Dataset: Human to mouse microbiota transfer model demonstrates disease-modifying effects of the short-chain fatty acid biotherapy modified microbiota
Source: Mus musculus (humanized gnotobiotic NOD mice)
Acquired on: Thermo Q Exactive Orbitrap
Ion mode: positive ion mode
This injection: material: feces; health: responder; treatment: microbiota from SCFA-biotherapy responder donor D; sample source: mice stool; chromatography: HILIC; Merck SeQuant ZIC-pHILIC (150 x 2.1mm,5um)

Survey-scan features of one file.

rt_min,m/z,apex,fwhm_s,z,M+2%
2.84,141.1138,1.3e6,108,-,-
2.87,121.0650,1.2e6,39,1,-
3.06,740.5195,1.1e6,14,-,-
3.08,568.4957,1.5e6,28,-,-
3.11,641.5120,1.6e6,16,-,-
3.12,554.4793,1.1e6,18,1,-
3.12,672.5538,1.0e6,14,1,-
3.14,594.5117,2.5e6,25,-,-
3.14,592.4947,2.1e6,24,1,-
3.14,579.4957,1.0e6,21,1,-
3.15,612.5210,3.1e6,25,-,-
3.17,658.5393,2.2e6,22,1,-
3.17,577.4822,2.1e6,22,-,-
3.17,633.5280,1.3e6,25,-,-
3.17,551.4258,1.1e6,13,-,-
3.18,730.5393,1.6e6,14,1,-
3.18,704.5255,1.1e6,21,1,-
3.20,663.4532,4.0e6,14,1,-
3.20,595.4915,2.3e6,23,-,-
3.20,610.1853,2.1e6,11,1,42
3.20,684.2037,1.4e6,13,1,51
3.20,568.4271,1.2e6,20,-,-
3.21,536.1669,2.8e6,13,-,-
3.21,436.3225,2.1e6,14,1,-
3.21,610.5067,2.1e6,28,1,-
3.21,644.5631,2.0e6,18,1,-
3.21,628.5162,2.0e6,26,1,55
3.21,537.1680,1.7e6,12,1,23
3.21,613.5250,1.4e6,21,-,-
3.21,650.5367,1.3e6,18,-,-
3.23,570.4804,2.6e6,21,1,-
3.23,473.3999,2.1e6,12,-,-
3.23,591.4390,2.0e6,15,-,-
3.23,739.5005,1.6e6,21,-,-
3.23,684.5486,1.3e6,19,-,-
3.23,682.5386,1.2e6,26,1,-
3.24,632.5264,2.8e6,16,-,-
3.24,796.5962,2.0e6,24,-,-
3.24,642.5476,1.4e6,13,1,-
3.24,793.5943,1.4e6,24,-,-
3.24,575.4687,1.2e6,26,-,-
3.24,610.5447,1.1e6,26,-,-
3.26,637.5608,2.8e6,18,1,22
3.26,652.5530,1.3e6,17,-,-
3.27,596.5315,2.3e6,17,-,-
3.27,602.5003,1.9e6,22,-,-
3.27,346.2770,1.3e6,15,-,-
3.27,474.3987,1.0e6,23,-,-
3.29,464.4110,3.0e6,16,1,-
3.29,792.5929,2.6e6,18,-,-
3.29,556.5315,2.4e6,21,1,-
3.29,758.5691,1.9e6,26,-,-
3.29,878.5688,1.6e6,20,-,-
3.29,447.3825,1.4e6,19,-,-
3.29,460.4155,1.3e6,36,-,-
3.29,854.5671,1.1e6,14,1,-
3.29,797.5994,1.1e6,26,-,-
3.30,782.5703,4.0e6,19,-,-
3.30,497.3246,3.2e6,26,-,-
3.30,806.5691,3.0e6,23,-,-
3.30,480.4064,2.6e6,28,1,-
3.30,450.3952,2.3e6,16,1,-
3.30,383.3319,1.8e6,33,-,-
3.30,626.5002,1.6e6,18,-,-
3.30,435.3476,1.6e6,26,-,-
3.30,570.5472,1.6e6,34,1,-
3.30,433.2861,1.5e6,17,-,-
3.30,419.3527,1.5e6,24,-,-
3.30,760.5842,1.5e6,29,-,-
3.30,444.3521,1.4e6,16,-,-
3.30,413.3426,1.3e6,34,-,-
3.30,593.2771,1.2e6,31,1,-
3.30,740.5055,1.1e6,13,-,-
3.30,785.5897,1.1e6,15,1,-
3.32,431.3529,3.6e6,29,-,-
3.32,415.3580,3.3e6,24,1,-
3.32,385.3477,3.0e6,22,-,-
3.32,423.3275,2.3e6,38,-,-
3.32,447.3478,1.7e6,33,-,-
3.32,425.3779,1.7e6,17,-,-
3.32,452.3738,1.6e6,69,-,-
3.32,808.5828,1.6e6,17,1,-
3.32,460.3469,1.4e6,33,-,-
3.32,397.3478,1.2e6,54,-,-
3.32,526.2482,1.1e6,24,-,-
3.32,644.5141,1.1e6,25,-,-
3.33,422.3256,4.5e6,27,-,-
3.33,396.3115,3.3e6,28,-,-
3.33,399.3635,2.7e6,13,1,-
3.33,737.5942,2.6e6,18,1,25
3.33,339.2896,1.7e6,29,-,-
3.33,338.3422,1.5e6,61,-,-
3.33,449.3635,1.3e6,29,-,-
3.33,585.4742,1.0e6,33,-,-
3.35,411.3629,4.6e6,31,1,-
3.35,783.5746,2.4e6,17,-,-
3.35,151.0762,2.1e6,30,-,-
3.35,780.5517,1.9e6,29,1,-
3.35,710.5767,1.1e6,30,-,-
3.36,357.3012,3.8e6,19,-,-
